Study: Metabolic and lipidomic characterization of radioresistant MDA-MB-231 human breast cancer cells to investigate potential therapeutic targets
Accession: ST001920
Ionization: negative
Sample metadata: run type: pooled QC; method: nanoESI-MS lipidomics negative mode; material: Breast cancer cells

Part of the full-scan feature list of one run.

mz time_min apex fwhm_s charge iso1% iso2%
785.2 1.94 3.0e3 1 - - -
594.2 1.94 2.8e3 2 1 50 -
609.1 1.94 2.3e3 6 - - -
559.0 1.94 2.3e3 4 - - -
610.9 1.94 2.1e3 6 - - -
558.5 1.94 1.9e3 2 - - -
610.6 1.94 1.8e3 3 - - -
789.3 1.94 1.6e3 7 - - -
586.2 1.95 2.8e3 4 - - -
561.9 1.95 2.0e3 7 - - -
607.0 1.95 2.0e3 4 - - -
757.9 1.95 1.9e3 5 1 74 -
606.8 1.95 1.8e3 6 - - -
807.4 1.95 2.7e3 6 - - -
562.4 1.95 2.9e3 3 - - -
583.6 1.95 1.7e3 6 - - -
563.7 1.96 2.1e3 1 - - -
787.3 1.96 3.5e3 4 - - -
610.7 1.96 2.2e3 6 - - -
616.1 1.96 1.7e3 2 1 52 -
582.6 1.96 2.5e3 6 - - -
584.0 1.96 2.2e3 5 - - -
582.3 1.96 1.8e3 7 - - -
784.0 1.96 1.6e3 6 - - -
584.3 1.97 3.5e3 7 - - -
808.3 1.97 2.5e3 5 - - -
787.6 1.97 2.3e3 7 - - -
788.7 1.97 1.9e3 1 - - -
558.9 1.97 2.1e3 2 - - -
808.9 1.97 1.6e3 2 - - -
564.2 1.98 4.4e3 4 - - -
565.2 1.98 3.7e3 2 - - -
559.2 1.98 2.5e3 1 - - -
785.0 1.98 2.4e3 1 - - -
509.2 1.98 1.7e3 6 1 47 -
611.1 1.98 1.7e3 2 - - -
585.4 1.98 2.9e3 1 - - -
562.4 1.99 2.7e3 1 - - -
585.1 1.99 3.3e3 1 - - -
564.4 1.99 2.6e3 2 - - -
